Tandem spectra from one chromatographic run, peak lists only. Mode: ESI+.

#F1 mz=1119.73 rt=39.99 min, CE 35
#m/z;Int. %
624.35;84.67
667.38;40.82
718.59;53.81
777.44;82.86
841.42;31.71
957.46;53.61
1005.38;60.55
1009.63;60.01
1055.52;58.94
1101.40;100.00

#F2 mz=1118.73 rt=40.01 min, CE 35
#m/z;Int. %
681.57;13.46
1007.64;22.66
1091.26;100.00

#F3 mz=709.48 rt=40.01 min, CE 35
#m/z;Int. %
596.51;4.91
597.44;100.00

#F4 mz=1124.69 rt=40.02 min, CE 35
#m/z;Int. %
994.56;6.90
995.66;7.79
1038.71;3.81
1065.65;87.70
1066.64;100.00
1096.62;4.40
1105.63;20.43
1106.63;26.76

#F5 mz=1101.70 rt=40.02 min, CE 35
#m/z;Int. %
485.37;17.49
504.32;6.58
598.30;4.66
607.32;10.38
647.36;26.22
665.25;100.00
892.26;5.20
970.41;4.75
1043.47;17.97
1083.61;29.20

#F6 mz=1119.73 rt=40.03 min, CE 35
#m/z;Int. %
571.63;49.46
736.57;44.75
962.74;10.02
994.44;10.65
1008.82;28.71
1027.29;23.16
1032.16;38.65
1075.62;23.18
1087.44;100.00
1092.87;22.46

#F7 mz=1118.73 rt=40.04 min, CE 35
#m/z;Int. %
413.28;100.00
531.96;43.29
738.47;41.04
775.26;28.78
964.79;86.47

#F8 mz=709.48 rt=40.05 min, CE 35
#m/z;Int. %
597.43;100.00
691.47;3.47

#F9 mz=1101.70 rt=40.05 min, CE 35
#m/z;Int. %
339.22;5.72
485.33;15.10
486.33;9.02
504.26;4.49
607.31;7.50
647.26;26.59
665.29;100.00
891.54;8.20
1043.42;20.24
1083.64;29.03

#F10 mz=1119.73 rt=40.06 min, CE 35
#m/z;Int. %
602.11;27.10
719.63;72.90
768.79;85.69
828.80;53.66
935.60;35.77
990.86;30.88
1008.26;100.00
1061.50;64.89
1091.82;73.44
1102.37;34.69

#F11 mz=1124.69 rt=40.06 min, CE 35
#m/z;Int. %
994.59;6.09
995.63;6.93
1038.62;3.74
1065.63;72.17
1066.64;100.00
1096.63;3.60
1105.70;17.82
1106.66;25.42

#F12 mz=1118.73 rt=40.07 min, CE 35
#m/z;Int. %
672.28;100.00
764.57;58.69
837.47;21.98
908.21;68.46

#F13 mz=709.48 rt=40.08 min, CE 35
#m/z;Int. %
597.49;100.00
691.28;3.74

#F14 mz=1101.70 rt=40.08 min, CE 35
#m/z;Int. %
339.23;6.76
485.24;18.81
486.29;8.24
607.24;8.13
647.29;29.71
665.25;100.00
892.49;7.68
970.44;8.56
1043.42;16.70
1083.63;33.33

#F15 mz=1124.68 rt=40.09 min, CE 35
#m/z;Int. %
994.56;6.73
995.59;6.09
1037.63;3.29
1038.67;3.90
1065.70;95.17
1066.64;100.00
1095.60;3.22
1096.69;3.86
1105.60;18.90
1106.63;23.55

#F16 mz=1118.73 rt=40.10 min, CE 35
#m/z;Int. %
424.36;71.92
559.52;54.69
753.46;57.18
878.03;89.50
887.74;72.61
907.50;49.07
910.81;48.44
948.94;100.00
1019.59;47.85
1021.52;31.18

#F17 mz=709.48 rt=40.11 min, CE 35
#m/z;Int. %
597.42;100.00
611.52;3.97

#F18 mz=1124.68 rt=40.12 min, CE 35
#m/z;Int. %
994.56;7.01
995.72;8.07
1037.71;3.89
1038.64;3.52
1065.65;100.00
1066.63;99.17
1095.59;4.26
1096.75;4.12
1105.65;23.43
1106.62;26.37

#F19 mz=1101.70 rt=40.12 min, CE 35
#m/z;Int. %
339.21;6.26
485.28;20.94
486.28;8.59
607.28;10.86
647.34;25.93
665.26;100.00
891.36;7.32
970.50;5.96
1043.43;20.08
1083.64;31.96

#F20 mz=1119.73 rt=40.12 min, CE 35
#m/z;Int. %
681.45;54.35
728.72;39.94
799.45;54.20
863.83;100.00
933.56;83.69
957.14;47.22
963.81;57.62
995.15;37.01
1060.09;43.29
1092.52;89.40

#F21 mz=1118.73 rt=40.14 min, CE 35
#m/z;Int. %
471.32;84.86
722.80;15.28
744.74;24.50
795.63;16.38
881.55;80.96
1008.49;13.79
1086.48;68.51
1090.55;60.50
1091.72;100.00

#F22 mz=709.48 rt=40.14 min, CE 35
#m/z;Int. %
597.56;100.00
611.51;7.43
691.41;5.33

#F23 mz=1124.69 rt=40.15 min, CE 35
#m/z;Int. %
995.58;6.49
1038.61;3.24
1065.71;46.02
1066.66;100.00
1096.74;4.36
1105.61;9.31
1106.73;24.63

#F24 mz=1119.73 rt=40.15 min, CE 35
#m/z;Int. %
413.39;68.65
588.51;74.95
668.59;55.76
688.91;73.68
769.71;64.50
906.79;98.54
966.62;60.01
971.90;100.00
998.58;40.28
1091.57;65.04

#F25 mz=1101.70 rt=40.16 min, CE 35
#m/z;Int. %
485.32;21.06
486.24;10.31
504.30;6.07
607.29;9.25
647.25;34.64
665.23;100.00
891.44;8.89
892.35;6.11
1043.50;20.08
1083.52;38.43

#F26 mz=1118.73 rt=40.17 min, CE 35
#m/z;Int. %
398.21;79.05
599.95;31.03
763.28;47.07
782.68;46.68
850.05;29.96
877.63;14.98
895.34;52.78
956.22;19.19
1087.19;100.00
1100.79;47.00

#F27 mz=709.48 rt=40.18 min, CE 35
#m/z;Int. %
579.23;3.23
596.60;6.43
597.50;100.00
611.46;5.40
691.45;5.90

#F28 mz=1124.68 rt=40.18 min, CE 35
#m/z;Int. %
994.55;5.46
995.67;5.87
1065.64;60.74
1066.63;100.00
1096.75;3.33
1105.82;16.89
1106.69;23.30

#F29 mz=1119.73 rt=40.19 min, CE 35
#m/z;Int. %
728.00;41.70
796.48;47.88
834.01;31.49
841.26;35.40
1008.54;85.60
1031.81;24.88
1033.85;82.52
1044.12;75.20
1049.92;100.00
1089.76;16.08

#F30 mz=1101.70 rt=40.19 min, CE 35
#m/z;Int. %
485.29;16.86
486.34;7.23
504.12;5.49
607.35;11.85
647.31;28.71
665.31;100.00
891.37;6.75
970.57;6.60
1043.53;17.36
1083.62;23.39

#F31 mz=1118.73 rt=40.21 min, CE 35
#m/z;Int. %
534.94;81.84
544.47;96.68
559.73;100.00
811.89;51.32
1048.79;38.01
1090.73;94.63

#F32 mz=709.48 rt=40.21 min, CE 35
#m/z;Int. %
597.43;100.00
611.30;3.31
691.35;3.23

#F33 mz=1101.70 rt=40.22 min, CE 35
#m/z;Int. %
485.30;14.75
504.38;5.14
607.39;11.83
647.26;33.42
665.24;100.00
891.41;7.78
892.42;8.39
970.52;6.41
1043.39;19.59
1083.52;35.45

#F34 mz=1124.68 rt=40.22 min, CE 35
#m/z;Int. %
994.60;4.08
995.69;7.39
1038.64;3.02
1065.62;54.93
1066.62;100.00
1096.63;4.38
1105.65;12.31
1106.63;24.15

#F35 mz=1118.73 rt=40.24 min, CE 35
#m/z;Int. %
576.30;18.13
1002.81;27.22
1088.65;100.00
1091.63;14.55

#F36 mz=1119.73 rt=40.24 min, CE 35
#m/z;Int. %
682.38;26.98
740.67;58.01
859.22;35.50
907.56;100.00
1004.50;71.39
1006.54;34.11
1035.79;44.34
1077.06;17.36
1102.06;39.33

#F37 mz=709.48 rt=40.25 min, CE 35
#m/z;Int. %
597.44;100.00
611.32;3.48

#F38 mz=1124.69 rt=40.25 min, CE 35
#m/z;Int. %
994.57;5.62
995.60;8.12
1038.65;3.68
1065.62;75.88
1066.63;100.00
1095.57;3.15
1096.65;4.35
1105.63;17.77
1106.59;26.32

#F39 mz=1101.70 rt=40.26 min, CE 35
#m/z;Int. %
485.33;15.83
486.24;8.11
607.24;7.09
647.38;26.27
665.26;100.00
891.45;6.01
892.49;7.21
970.51;4.99
1043.40;14.58
1083.54;31.20

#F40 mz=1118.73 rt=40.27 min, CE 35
#m/z;Int. %
472.18;16.56
750.62;83.64
827.26;41.87
917.78;29.98
1072.41;100.00
1089.57;29.93
1091.82;87.06

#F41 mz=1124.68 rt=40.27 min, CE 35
#m/z;Int. %
994.54;7.88
995.65;5.79
1037.72;3.68
1038.68;4.01
1065.62;99.46
1066.61;100.00
1095.51;3.65
1096.67;3.26
1105.60;25.95
1106.63;24.10

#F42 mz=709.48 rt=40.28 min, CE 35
#m/z;Int. %
596.59;5.04
597.52;100.00

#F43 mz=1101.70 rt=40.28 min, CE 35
#m/z;Int. %
485.28;17.53
486.22;7.18
607.30;9.83
647.32;31.76
665.34;100.00
891.41;8.23
892.37;5.73
970.50;4.98
1043.46;19.52
1083.53;32.35

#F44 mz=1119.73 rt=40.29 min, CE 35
#m/z;Int. %
429.42;40.33
623.46;46.24
722.73;62.40
732.50;31.25
810.96;100.00
972.65;44.58
976.41;52.25
1013.41;62.74
1061.78;27.29
1092.86;48.07

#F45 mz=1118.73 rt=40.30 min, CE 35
#m/z;Int. %
599.50;41.60
849.82;100.00
989.76;86.38
1006.77;20.78
1075.43;59.52
1091.86;61.67
1100.78;40.80

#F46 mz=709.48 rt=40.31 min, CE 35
#m/z;Int. %
579.50;4.36
597.42;100.00
611.53;3.87
691.43;3.00

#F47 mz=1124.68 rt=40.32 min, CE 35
#m/z;Int. %
994.58;5.79
995.57;6.14
1038.64;3.92
1065.59;70.41
1066.63;100.00
1096.61;3.94
1105.65;14.92
1106.63;23.82

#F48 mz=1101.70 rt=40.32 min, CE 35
#m/z;Int. %
485.23;18.01
486.25;8.37
607.28;7.28
647.34;31.67
665.24;100.00
891.41;6.68
892.47;7.89
988.47;6.96
1043.31;19.21
1083.53;31.84

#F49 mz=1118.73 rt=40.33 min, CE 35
#m/z;Int. %
357.18;52.49
485.99;95.80
747.69;59.28
809.10;47.09
827.27;100.00
1100.64;72.31

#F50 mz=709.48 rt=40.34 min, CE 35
#m/z;Int. %
597.41;100.00
611.62;3.12
691.32;7.17

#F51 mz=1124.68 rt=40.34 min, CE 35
#m/z;Int. %
994.56;7.75
995.60;6.26
1038.66;3.79
1065.64;94.38
1066.60;100.00
1096.66;3.64
1105.67;23.27
1106.65;23.67

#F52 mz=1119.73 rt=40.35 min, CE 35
#m/z;Int. %
519.71;21.77
586.31;18.23
680.00;34.69
759.54;33.18
957.32;12.23
1008.61;100.00
1075.86;79.00
1101.46;47.92

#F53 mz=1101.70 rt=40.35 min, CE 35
#m/z;Int. %
485.32;16.60
486.23;5.86
607.29;6.67
647.29;27.03
665.26;100.00
892.46;5.37
970.55;7.50
988.40;6.16
1043.37;23.07
1083.51;29.69

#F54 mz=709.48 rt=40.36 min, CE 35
#m/z;Int. %
597.42;100.00
691.28;3.29

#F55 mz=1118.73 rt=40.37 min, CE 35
#m/z;Int. %
453.38;21.57
583.74;100.00
669.12;32.23
682.69;41.63
794.95;18.69
877.07;67.04
1008.62;15.58

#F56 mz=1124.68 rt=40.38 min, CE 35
#m/z;Int. %
994.65;6.64
995.59;7.65
1037.57;3.27
1038.61;3.74
1065.69;100.00
1066.63;98.44
1105.63;22.53
1106.59;27.93

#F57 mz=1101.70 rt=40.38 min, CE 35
#m/z;Int. %
485.27;17.25
486.31;7.70
607.40;8.22
647.31;29.00
665.32;100.00
891.49;7.90
892.38;5.31
970.54;5.99
1043.44;16.69
1083.50;31.74

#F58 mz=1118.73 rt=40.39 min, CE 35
#m/z;Int. %
380.93;100.00
654.26;47.19
810.62;28.12
840.19;29.74
880.51;16.75
937.96;18.55
1034.87;18.99
1086.72;55.37
1091.69;16.80
1100.84;48.41

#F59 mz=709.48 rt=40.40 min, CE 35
#m/z;Int. %
579.71;3.24
596.43;3.31
597.47;100.00
691.35;7.48

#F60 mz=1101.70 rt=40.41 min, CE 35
#m/z;Int. %
485.30;19.12
486.26;11.19
504.32;7.37
607.32;10.02
647.32;31.32
665.30;100.00
891.46;8.31
892.43;9.45
1043.48;17.99
1083.62;30.40

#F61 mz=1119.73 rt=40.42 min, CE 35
#m/z;Int. %
487.42;68.80
569.21;42.70
717.03;36.77
811.39;49.02
835.34;62.65
850.04;100.00
943.63;57.08
1008.66;91.80
1020.38;43.85
1091.97;82.42

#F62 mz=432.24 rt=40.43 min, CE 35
#m/z;Int. %
145.02;6.54
201.17;9.16
288.20;18.40
333.37;14.99
334.36;7.60
343.87;10.89
414.57;21.07
415.24;100.00
418.09;9.61
423.74;9.56

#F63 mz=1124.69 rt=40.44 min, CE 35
#m/z;Int. %
994.59;4.02
995.55;6.89
1038.66;3.49
1065.64;61.04
1066.61;100.00
1096.67;4.13
1105.64;12.40
1106.65;25.24

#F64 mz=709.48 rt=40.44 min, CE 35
#m/z;Int. %
541.70;3.67
596.38;11.37
597.52;100.00
611.33;8.83
615.68;3.46
691.48;4.02

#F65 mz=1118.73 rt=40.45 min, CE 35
#m/z;Int. %
456.08;19.56
631.37;80.47
858.73;23.86
877.59;38.70
943.91;59.13
1091.82;72.46
1100.55;100.00

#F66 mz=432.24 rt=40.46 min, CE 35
#m/z;Int. %
414.53;12.90
415.19;100.00

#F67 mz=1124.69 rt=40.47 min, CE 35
#m/z;Int. %
994.55;3.12
995.60;6.77
1038.59;3.41
1065.60;42.99
1066.61;100.00
1096.71;3.90
1105.68;8.90
1106.65;25.39

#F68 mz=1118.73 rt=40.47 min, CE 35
#m/z;Int. %
558.66;20.32
863.70;17.03
910.49;8.23
1008.23;93.80
1031.91;35.89
1091.64;100.00
1100.59;20.37

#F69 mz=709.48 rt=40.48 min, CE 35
#m/z;Int. %
500.31;3.50
523.13;3.58
561.57;5.57
593.64;4.50
596.83;11.97
597.48;100.00
611.51;9.30
620.26;5.78
691.43;4.66

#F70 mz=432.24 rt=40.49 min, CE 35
#m/z;Int. %
415.06;100.00

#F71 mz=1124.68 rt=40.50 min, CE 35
#m/z;Int. %
994.56;8.23
995.61;5.32
1038.68;3.33
1065.66;100.00
1066.63;87.40
1095.66;3.79
1096.72;3.08
1105.61;23.06
1106.62;20.64

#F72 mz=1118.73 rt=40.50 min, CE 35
#m/z;Int. %
561.21;18.74
681.54;11.53
781.57;52.69
856.79;33.45
956.39;30.30
1006.80;32.86
1008.51;31.20
1074.66;22.83
1091.64;100.00
1100.04;15.69

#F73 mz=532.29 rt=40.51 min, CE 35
#m/z;Int. %
173.51;56.01
233.26;31.23
308.19;54.35
313.28;48.36
363.32;42.50
397.16;30.52
412.10;100.00
414.34;96.24
419.89;44.14
501.37;34.81

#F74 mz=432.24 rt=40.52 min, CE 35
#m/z;Int. %
170.23;3.09
177.27;5.70
222.03;3.25
240.45;8.51
280.26;5.00
299.24;3.77
340.56;4.19
343.22;3.85
410.32;17.52
414.97;100.00

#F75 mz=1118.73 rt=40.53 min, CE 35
#m/z;Int. %
621.68;100.00
647.36;28.64
667.14;49.73
710.13;12.09
763.56;13.71
874.55;21.92
875.57;25.81
995.68;25.39
1028.31;14.39
1101.64;35.40

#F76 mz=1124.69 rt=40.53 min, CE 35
#m/z;Int. %
994.58;4.85
995.71;7.95
1038.62;3.61
1065.66;66.50
1066.62;100.00
1096.69;3.60
1105.69;15.31
1106.68;23.30

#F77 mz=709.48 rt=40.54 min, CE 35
#m/z;Int. %
415.28;3.45
597.48;100.00
611.39;5.95
690.90;3.75

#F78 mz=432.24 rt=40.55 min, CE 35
#m/z;Int. %
278.25;4.07
281.14;3.35
405.24;5.13
415.06;100.00
422.90;3.18

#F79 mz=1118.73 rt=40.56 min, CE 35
#m/z;Int. %
600.63;30.30
601.40;100.00
682.41;14.28
761.06;29.91
877.86;9.74
1090.23;18.95
1091.85;40.31

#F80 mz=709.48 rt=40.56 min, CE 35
#m/z;Int. %
597.45;100.00
611.37;3.76
691.45;4.17

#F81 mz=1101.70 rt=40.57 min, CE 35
#m/z;Int. %
485.29;18.87
486.34;9.32
504.38;5.18
607.37;7.10
647.21;28.44
665.25;100.00
891.45;5.97
892.43;5.23
1043.38;17.16
1083.61;29.42

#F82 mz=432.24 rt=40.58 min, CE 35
#m/z;Int. %
356.96;4.19
397.16;4.61
414.29;21.41
415.07;100.00

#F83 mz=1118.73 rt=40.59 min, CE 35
#m/z;Int. %
610.38;54.74
649.28;6.42
776.12;24.39
795.48;38.84
846.54;17.52
962.69;39.65
1091.72;100.00

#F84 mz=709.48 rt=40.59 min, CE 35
#m/z;Int. %
597.47;100.00
611.41;3.11
691.41;6.20

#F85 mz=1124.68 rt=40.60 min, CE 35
#m/z;Int. %
994.54;7.51
995.55;7.10
1037.64;3.71
1038.64;3.16
1065.68;100.00
1066.63;90.28
1095.57;3.97
1096.67;3.78
1105.62;23.46
1106.61;23.43

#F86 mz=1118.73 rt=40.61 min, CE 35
#m/z;Int. %
485.17;100.00
665.83;48.83
682.12;96.73
778.89;57.13
896.65;41.24
1008.73;43.31
1100.83;80.03

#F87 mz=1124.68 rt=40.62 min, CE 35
#m/z;Int. %
994.52;6.23
995.60;6.94
1037.62;3.74
1038.62;3.97
1065.65;95.26
1066.60;100.00
1095.60;4.98
1096.70;4.16
1105.63;21.67
1106.64;25.44

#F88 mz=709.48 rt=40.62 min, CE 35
#m/z;Int. %
597.49;100.00
611.49;3.13
691.58;3.43

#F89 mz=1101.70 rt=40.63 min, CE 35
#m/z;Int. %
485.30;17.46
486.13;9.58
607.34;9.84
647.26;30.64
665.19;100.00
891.46;9.95
892.50;6.16
970.49;6.45
1043.42;20.17
1083.50;30.98

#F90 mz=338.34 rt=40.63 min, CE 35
#m/z;Int. %
135.19;6.02
149.16;7.09
177.21;5.51
212.29;5.53
226.18;6.86
240.32;5.71
254.27;5.58
268.29;5.22
303.30;69.43
321.26;100.00

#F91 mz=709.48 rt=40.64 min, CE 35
#m/z;Int. %
579.68;4.12
596.50;8.82
597.54;100.00
611.56;3.99
691.53;4.98

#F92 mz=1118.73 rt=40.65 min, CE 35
#m/z;Int. %
553.43;21.39
833.45;92.24
1086.95;100.00
1091.49;11.22

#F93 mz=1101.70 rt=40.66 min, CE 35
#m/z;Int. %
485.28;12.63
486.25;7.71
607.27;10.58
647.35;21.81
665.25;100.00
891.34;8.80
892.29;7.94
970.52;6.12
1043.47;20.28
1083.66;26.34

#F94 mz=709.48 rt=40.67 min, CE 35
#m/z;Int. %
597.42;100.00
691.29;3.54

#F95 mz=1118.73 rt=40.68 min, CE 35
#m/z;Int. %
403.48;94.09
419.28;40.84
643.22;100.00
667.46;60.35
679.29;38.75
833.65;45.58
866.18;94.58
919.14;31.93
946.00;59.28
1089.51;88.43

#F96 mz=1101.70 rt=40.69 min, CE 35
#m/z;Int. %
485.32;18.27
486.25;9.39
607.27;8.89
647.27;25.54
665.34;100.00
891.41;7.34
892.34;6.04
970.47;6.21
1043.38;17.80
1083.53;28.37

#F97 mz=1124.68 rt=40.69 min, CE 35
#m/z;Int. %
994.60;8.06
995.63;6.47
1037.65;3.76
1038.62;4.14
1065.68;100.00
1066.63;99.56
1095.56;3.32
1096.60;3.83
1105.66;22.39
1106.63;24.33

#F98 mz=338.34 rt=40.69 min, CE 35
#m/z;Int. %
135.20;5.80
149.25;5.76
177.22;4.51
212.14;4.71
226.21;4.49
254.18;6.32
268.28;5.28
282.33;5.36
303.39;71.73
321.30;100.00

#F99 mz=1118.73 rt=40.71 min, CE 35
#m/z;Int. %
463.56;45.75
656.53;57.18
666.15;42.55
930.67;64.11
989.46;100.00
1074.29;91.06
1091.80;29.13

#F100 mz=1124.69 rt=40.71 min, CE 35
#m/z;Int. %
994.64;4.35
995.54;5.56
1038.63;3.74
1065.58;49.41
1066.57;100.00
1096.66;4.44
1105.80;13.62
1106.69;24.65
